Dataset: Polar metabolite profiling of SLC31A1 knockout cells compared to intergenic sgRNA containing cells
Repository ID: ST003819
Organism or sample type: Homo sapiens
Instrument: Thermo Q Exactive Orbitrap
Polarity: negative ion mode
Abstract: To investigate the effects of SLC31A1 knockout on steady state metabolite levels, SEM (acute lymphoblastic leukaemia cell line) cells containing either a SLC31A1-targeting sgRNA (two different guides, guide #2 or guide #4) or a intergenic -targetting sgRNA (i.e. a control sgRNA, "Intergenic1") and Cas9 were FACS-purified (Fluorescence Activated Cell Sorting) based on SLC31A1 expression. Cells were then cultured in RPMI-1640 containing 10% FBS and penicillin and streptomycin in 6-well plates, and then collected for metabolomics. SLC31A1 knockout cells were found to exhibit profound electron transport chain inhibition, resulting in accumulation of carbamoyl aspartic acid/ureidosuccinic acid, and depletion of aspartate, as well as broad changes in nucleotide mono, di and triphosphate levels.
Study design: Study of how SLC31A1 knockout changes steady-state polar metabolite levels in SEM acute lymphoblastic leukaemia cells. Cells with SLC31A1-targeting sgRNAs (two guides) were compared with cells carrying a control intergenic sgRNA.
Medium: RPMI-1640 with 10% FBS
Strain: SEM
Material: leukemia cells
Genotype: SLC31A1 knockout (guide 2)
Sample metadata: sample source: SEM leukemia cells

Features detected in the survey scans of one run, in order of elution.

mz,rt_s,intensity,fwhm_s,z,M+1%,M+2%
432.092,689,2.7e5,10,-,-,-
425.039,689,2.3e5,21,-,-,-
287.041,689,2.0e5,36,-,-,-
407.083,689,1.7e5,15,-,-,-
114.020,689,1.6e5,16,-,-,-
153.946,689,1.6e5,59,-,-,-
189.040,689,1.5e5,12,-,-,-
208.993,689,1.3e5,16,-,-,-
508.062,689,1.2e5,9,-,-,-
159.030,689,1.1e5,29,-,-,-
302.052,689,1.1e5,26,-,-,-
461.903,689,1.0e5,36,-,-,-
479.049,689,9.5e4,20,-,-,-
463.053,689,9.0e4,10,-,-,-
429.088,689,8.3e4,12,-,-,-
197.978,690,9.6e5,51,-,-,-
267.036,690,3.3e5,14,-,-,-
125.024,690,1.7e5,23,-,-,-
466.943,690,1.5e5,10,-,-,-
255.015,690,1.5e5,14,-,-,-
293.051,691,6.8e5,15,-,-,-
249.061,691,3.2e5,13,-,-,-
241.012,691,3.2e5,12,-,-,-
281.051,691,2.6e5,17,-,-,-
157.026,691,2.2e5,14,-,-,-
333.046,691,2.0e5,29,-,-,-
423.078,691,1.4e5,40,-,-,-
170.997,691,1.3e5,41,-,-,-
143.071,691,1.2e5,35,-,-,-
231.051,691,1.2e5,30,-,-,-
140.982,691,1.1e5,19,-,-,-
87.045,691,8.4e4,52,-,-,-
341.073,692,6.3e5,12,1,15,-
108.004,692,4.8e5,14,-,-,-
263.041,692,3.4e5,36,1,18,-
80.965,692,3.4e5,410,-,-,-
249.025,692,3.2e5,16,-,-,-
402.011,692,2.2e5,10,-,-,-
347.062,692,2.1e5,15,-,-,-
242.031,692,9.9e4,29,-,-,-
354.047,692,9.3e4,36,-,-,-
119.034,692,9.3e4,14,-,-,-
103.999,692,8.6e4,49,-,-,-
275.041,693,9.5e5,30,1,14,-
195.030,693,1.3e5,16,-,-,-
285.025,693,1.2e5,31,-,-,-
288.036,693,1.1e5,17,-,-,-
198.013,693,9.5e4,15,-,-,-
602.987,695,2.5e5,41,1,36,-
151.040,695,9.8e4,32,-,-,-
331.031,695,9.4e4,35,-,-,-
239.004,696,2.9e5,53,-,-,-
315.036,696,2.0e5,25,-,-,-
169.051,696,1.5e5,14,-,-,-
185.046,696,1.4e5,21,-,-,-
373.042,696,1.3e5,15,-,-,-
73.029,696,9.4e4,25,-,-,-
257.030,697,7.6e5,13,1,12,-
197.968,697,1.3e5,22,-,-,-
198.007,697,8.6e4,10,-,-,-
335.007,698,1.5e6,11,1,11,-
178.983,698,3.9e5,14,-,-,-
334.010,698,3.6e5,11,-,-,-
263.021,698,1.9e5,11,-,-,-
228.015,698,1.7e5,12,-,-,-
206.030,698,1.3e5,14,-,-,-
304.996,698,1.2e5,15,-,-,-
378.927,698,1.1e5,9,-,-,-
365.017,699,3.9e5,11,-,-,-
246.990,699,2.5e5,8,-,-,-
154.005,699,2.3e5,15,-,-,-
371.539,699,1.4e5,13,-,-,-
368.977,699,1.3e5,12,-,-,-
291.016,699,1.3e5,7,-,-,-
280.961,699,1.3e5,8,-,-,-
358.938,699,1.3e5,7,-,-,-
164.989,699,1.3e5,26,-,-,-
177.986,699,1.2e5,12,-,-,-
293.032,699,1.0e5,11,-,-,-
337.022,699,9.8e4,9,-,-,-
198.066,699,9.4e4,13,-,-,-
334.046,700,6.0e5,14,-,-,-
72.993,700,5.0e5,11,-,-,-
277.001,700,2.1e5,6,-,-,-
125.007,700,2.1e5,49,-,-,-
744.087,700,1.8e5,12,-,-,-
364.021,700,1.7e5,8,-,-,-
299.041,700,1.4e5,22,-,-,-
281.030,700,1.3e5,12,-,-,-
258.025,700,1.1e5,16,-,-,-
153.990,702,3.5e5,33,-,-,-
222.972,702,2.1e5,14,-,-,-
185.112,702,1.4e5,7,-,-,-
307.011,702,1.0e5,7,-,-,-
123.994,702,8.9e4,19,-,-,-
419.083,702,8.8e4,13,-,-,-
333.019,702,8.4e4,15,-,-,-
300.950,703,5.5e5,13,-,-,-
316.981,703,1.5e5,20,-,-,-
641.005,703,1.3e5,9,-,-,-
256.960,703,1.1e5,11,-,-,-
157.051,703,1.1e5,18,-,-,-
129.019,704,1.3e6,34,1,9,-
201.040,704,8.7e5,14,1,14,-
139.040,704,8.0e5,12,-,-,-
299.953,704,1.4e5,14,-,-,-
230.031,704,1.3e5,12,-,-,-
156.030,704,1.3e5,14,-,-,-
438.014,704,1.2e5,8,-,-,-
168.030,704,1.1e5,13,-,-,-
174.947,704,1.1e5,22,-,-,-
183.030,705,8.5e5,13,1,7,-
291.036,705,8.1e5,15,1,16,-
111.045,705,3.4e5,13,-,-,-
227.020,705,2.9e5,14,-,-,-
387.057,705,1.2e5,28,-,-,-
169.014,705,8.9e4,20,-,-,-
319.067,705,8.9e4,30,-,-,-
108.004,706,4.7e5,5,-,-,-
426.981,706,1.7e5,13,-,-,-
349.004,706,1.4e5,13,-,-,-
235.046,706,1.4e5,15,-,-,-
157.014,706,1.3e5,13,-,-,-
198.016,706,1.3e5,14,-,-,-
298.914,706,8.8e4,11,-,-,-
197.978,707,8.8e5,19,-,-,-
194.906,707,2.1e5,13,-,-,-
153.946,707,1.9e5,18,-,-,-
451.073,707,1.7e5,9,-,-,-
375.057,707,1.5e5,13,-,-,-
336.899,707,1.2e5,12,-,-,-
259.961,707,1.0e5,13,-,-,-
269.030,707,9.5e4,47,-,-,-
181.014,707,9.2e4,8,-,-,-
154.003,709,3.5e5,27,-,-,-
335.062,709,2.8e5,13,-,-,-
343.031,709,2.7e5,12,-,-,-
258.921,709,2.2e5,25,-,-,-
261.966,709,2.1e5,18,-,-,-
265.056,709,2.1e5,11,-,-,-
209.022,709,1.7e5,7,-,-,-
351.057,709,1.4e5,15,-,-,-
189.004,709,1.4e5,18,-,-,-
116.928,709,1.2e5,13,-,-,-
408.981,709,1.0e5,97,-,-,-
339.057,709,9.4e4,30,-,-,-
429.067,709,9.2e4,7,-,-,-
205.160,709,8.7e4,34,-,-,-
271.046,709,8.6e4,29,-,-,-
221.030,710,7.1e5,11,1,9,-
172.958,710,5.5e5,35,-,-,-
309.046,710,3.4e5,23,-,-,-
145.014,710,3.3e5,20,-,-,-
219.968,710,3.0e5,20,-,-,-
170.010,710,2.3e5,9,-,-,-
317.052,710,2.2e5,14,-,-,-
345.047,710,1.8e5,14,-,-,-
211.025,710,1.6e5,19,-,-,-
447.078,710,1.4e5,20,-,-,-
198.995,710,1.3e5,16,-,-,-
213.040,710,1.2e5,26,-,-,-
313.020,710,1.1e5,26,-,-,-
305.052,711,1.1e6,12,1,14,-
198.062,711,3.7e5,6,-,-,-
790.943,711,2.2e5,11,-,-,-
389.053,711,1.3e5,16,-,-,-
357.047,711,1.2e5,42,-,-,-
460.987,711,1.1e5,6,-,-,-
369.048,711,8.3e4,16,-,-,-
108.003,712,5.4e5,5,-,-,-
187.025,712,2.8e5,14,-,-,-
168.981,712,2.3e5,9,-,-,-
157.014,712,1.9e5,8,-,-,-
477.069,712,1.8e5,11,-,-,-
154.049,712,1.5e5,13,-,-,-
377.073,712,1.2e5,30,-,-,-
435.078,712,1.0e5,12,-,-,-
424.042,712,1.0e5,11,-,-,-
261.062,712,8.5e4,9,-,-,-
140.983,713,9.8e5,12,1,9,-
173.009,713,8.7e5,8,-,-,-
279.036,713,6.8e5,14,-,-,-
87.009,713,4.5e5,16,-,-,-
468.959,713,4.5e5,9,1,19,-
237.025,713,3.5e5,11,-,-,-
359.975,713,2.9e5,9,-,-,-
100.988,713,2.7e5,11,-,-,-
362.993,713,2.1e5,132,-,-,-
252.983,713,1.9e5,19,-,-,-
251.004,713,1.4e5,8,-,-,-
330.961,713,1.3e5,16,-,-,-
220.993,713,1.2e5,11,-,-,-
170.994,713,9.9e4,28,-,-,-
297.025,713,9.8e4,32,-,-,-
389.985,714,7.1e5,8,-,-,-
269.014,714,3.2e5,9,-,-,-
403.052,714,3.0e5,11,-,-,-
425.038,714,2.5e5,9,-,-,-
395.028,714,1.7e5,8,-,-,-
175.025,714,1.7e5,12,-,-,-
467.962,714,1.4e5,8,-,-,-
153.986,714,9.3e4,9,-,-,-
360.971,716,1.2e6,9,1,12,-
179.020,716,1.1e6,13,1,6,-
281.997,716,6.5e5,9,-,-,-
267.036,716,4.0e5,15,-,-,-
198.060,716,3.6e5,7,-,-,-
438.949,716,2.0e5,7,-,-,-
232.010,716,1.8e5,16,-,-,-
397.043,716,1.3e5,9,-,-,-
193.035,716,8.6e4,16,-,-,-
197.910,717,2.3e5,6,-,-,-
427.054,717,1.9e5,6,-,-,-
88.984,717,1.7e5,5,-,-,-
321.008,717,1.7e5,8,-,-,-
199.954,717,1.0e5,23,-,-,-
617.155,718,5.6e5,12,1,26,-
611.148,718,2.1e5,11,-,-,-
88.965,718,1.2e5,11,-,-,-
639.136,718,9.0e4,11,-,-,-
76.970,719,8.5e5,8,-,-,-
306.015,719,3.7e5,12,-,-,-
114.020,719,3.6e5,13,-,-,-
304.996,719,2.8e5,11,-,-,-
120.977,719,1.7e5,15,-,-,-
305.062,719,1.6e5,7,-,-,-
308.073,719,1.4e5,13,-,-,-
228.051,719,9.6e4,18,-,-,-
272.943,719,9.0e4,15,-,-,-
340.982,719,8.9e4,9,-,-,-
108.004,720,3.4e5,5,-,-,-
200.952,720,1.4e5,11,-,-,-
114.984,720,1.4e5,13,-,-,-
418.959,720,1.2e5,8,-,-,-
245.011,720,1.1e5,6,-,-,-
338.967,720,1.1e5,8,-,-,-
322.971,720,1.1e5,13,-,-,-
391.927,720,8.4e4,12,-,-,-
299.916,722,1.3e6,8,1,22,-
226.932,722,1.0e6,8,-,-,-
154.947,722,9.7e5,9,-,-,-
128.968,722,3.6e5,12,-,-,-
149.954,722,3.1e5,9,-,-,-
454.871,722,2.6e5,8,-,-,-
312.943,722,2.4e5,14,-,-,-
232.924,722,2.3e5,11,-,-,-
402.925,722,2.2e5,11,-,-,-
588.076,722,1.7e5,12,-,-,-
136.936,722,1.1e5,7,-,-,-
506.929,722,9.0e4,15,-,-,-
400.984,722,8.5e4,9,-,-,-
300.914,723,1.0e6,8,-,-,-
282.957,723,6.2e5,8,-,-,-
221.939,723,6.0e5,9,-,-,-
192.962,723,4.8e5,14,-,-,-
132.995,723,3.7e5,9,-,-,-
86.025,723,2.9e5,12,-,-,-
204.980,723,2.7e5,8,-,-,-
264.946,723,2.4e5,8,-,-,-
277.001,723,2.3e5,11,-,-,-
233.011,723,2.0e5,11,-,-,-
424.920,723,1.6e5,12,-,-,-
504.944,723,1.6e5,11,-,-,-
155.947,723,1.5e5,9,-,-,-
281.961,723,1.5e5,8,-,-,-
616.910,723,1.4e5,12,-,-,-
131.999,723,9.6e4,8,-,-,-
594.926,724,4.0e5,11,1,26,20
263.021,724,3.3e5,12,-,-,-
271.938,724,3.1e5,16,-,-,-
211.972,724,2.4e5,13,-,-,-
426.894,724,2.1e5,15,-,-,-
588.935,724,1.7e5,13,-,-,-
402.995,724,1.5e5,20,-,-,-
510.956,724,1.4e5,8,-,-,-
227.932,724,1.0e5,7,-,-,-
216.939,724,9.2e4,9,-,-,-
290.947,725,1.1e6,15,-,-,-
348.917,725,1.1e6,16,1,18,10
209.976,725,1.1e6,15,-,-,-
200.965,725,9.6e5,15,1,6,-
269.943,725,7.1e5,15,-,-,-
504.928,725,5.7e5,15,1,23,-
110.970,725,4.8e5,15,-,-,-
138.988,725,2.4e5,14,-,-,-
272.936,725,2.2e5,13,-,-,-
89.010,725,1.9e5,18,-,-,-
424.907,725,1.4e5,9,-,-,-
314.946,725,1.3e5,14,-,-,-
137.991,725,1.1e5,13,-,-,-
312.930,725,9.3e4,12,-,-,-
198.954,726,9.8e5,16,-,-,-
108.003,726,3.6e5,5,-,-,-
347.920,726,3.0e5,16,-,-,-
197.958,726,3.0e5,12,-,-,-
202.941,726,2.5e5,14,-,-,-
251.962,726,2.2e5,16,2,23,-
289.949,727,1.2e6,16,1,22,-
365.931,727,7.6e5,16,-,-,-
444.904,727,4.2e5,16,1,24,14
390.036,727,1.8e5,8,-,-,-
443.908,727,1.5e5,14,-,-,-
191.965,727,1.3e5,13,-,-,-
228.921,727,1.2e5,16,-,-,-
261.073,727,1.2e5,7,-,-,-
484.965,727,1.1e5,14,-,-,-
186.965,727,1.1e5,15,-,-,-
391.033,729,6.1e5,12,1,19,-
442.017,729,3.6e5,11,-,-,-
185.009,729,1.6e5,11,-,-,-
392.924,729,1.2e5,16,-,-,-
470.900,729,1.1e5,16,-,-,-
96.960,730,7.5e5,5,-,-,-
363.057,730,4.1e5,13,1,17,-
75.009,730,2.8e5,48,-,-,-
129.092,730,1.2e5,11,-,-,-
220.025,730,1.0e5,16,-,-,-
271.009,730,9.2e4,33,-,-,-
203.020,731,3.1e5,14,-,-,-
390.981,732,9.5e5,15,-,-,-
204.999,732,8.3e5,12,1,7,-
153.991,732,3.4e5,8,-,-,-
475.003,732,1.1e5,14,-,-,-
309.964,732,1.0e5,31,-,-,-
293.051,733,1.3e6,13,1,13,-
133.014,733,9.5e5,9,1,5,-
350.042,733,4.7e5,11,-,-,-
138.971,733,3.1e5,6,-,-,-
118.942,733,2.9e5,11,-,-,-
153.945,733,1.8e5,29,-,-,-
333.027,733,1.6e5,8,-,-,-
347.062,733,1.6e5,20,-,-,-
112.988,733,1.3e5,11,-,-,-
160.025,733,1.1e5,20,-,-,-
304.982,733,1.1e5,6,-,-,-
208.938,733,1.1e5,11,-,-,-
233.155,733,1.1e5,93,-,-,-
98.956,733,1.0e5,9,-,-,-
273.025,734,6.1e5,23,1,11,-
492.932,734,5.4e5,7,1,19,18
108.004,734,5.0e5,9,-,-,-
391.019,734,3.9e5,7,-,-,-
252.915,734,3.8e5,7,-,-,-
216.909,734,3.1e5,7,-,-,-
174.938,734,2.6e5,8,-,-,-
389.985,734,2.5e5,13,-,-,-
194.928,734,2.2e5,7,-,-,-
397.025,734,1.2e5,9,-,-,-
270.925,734,1.0e5,6,-,-,-
234.034,734,8.9e4,9,-,-,-
76.970,736,8.9e5,197,-,-,-
235.010,736,4.9e5,11,-,-,-
267.036,736,4.6e5,12,-,-,-
170.994,736,2.0e5,13,-,-,-
159.030,736,1.8e5,12,-,-,-
393.068,736,1.5e5,21,-,-,-
317.936,736,8.4e4,6,-,-,-
387.057,737,1.4e5,18,-,-,-
329.052,737,1.3e5,22,-,-,-
493.064,737,1.1e5,5,-,-,-
142.999,737,1.1e5,18,-,-,-
536.955,737,1.1e5,7,-,-,-
348.904,737,1.0e5,6,-,-,-
394.939,737,1.0e5,11,-,-,-
233.030,738,8.1e5,13,-,-,-
99.009,738,4.8e5,13,-,-,-
396.971,738,2.1e5,14,-,-,-
280.978,738,1.2e5,21,-,-,-
196.025,738,9.5e4,29,-,-,-
234.025,738,8.4e4,19,-,-,-
173.009,739,1.1e6,12,1,9,-
177.004,739,6.4e5,33,-,-,-
221.030,739,3.0e5,12,-,-,-
338.989,739,2.2e5,13,-,-,-
191.011,739,2.1e5,7,-,-,-
194.030,739,2.0e5,14,-,-,-
239.140,739,1.1e5,21,-,-,-
153.986,739,1.0e5,21,-,-,-
399.058,739,9.5e4,15,-,-,-
167.035,739,8.5e4,14,-,-,-
371.975,740,6.8e5,13,-,-,-
450.948,740,4.6e5,12,-,-,-
87.009,740,4.5e5,8,-,-,-
335.062,740,3.4e5,14,-,-,-
251.470,740,2.9e5,16,-,-,-
142.015,740,1.5e5,20,-,-,-
290.968,740,1.4e5,13,-,-,-
120.999,740,9.9e4,27,-,-,-
88.004,740,8.7e4,142,-,-,-
294.994,741,1.3e6,14,1,6,-
481.977,741,6.6e5,14,1,13,-
186.005,741,3.3e5,14,-,-,-
503.945,741,2.0e5,11,-,-,-
103.999,741,9.9e4,23,-,-,-
339.057,741,9.4e4,25,-,-,-
262.057,741,8.6e4,13,-,-,-
108.004,743,6.3e5,7,-,-,-
293.997,743,3.4e5,14,-,-,-
449.952,743,1.3e5,13,-,-,-
95.014,743,1.1e5,14,-,-,-
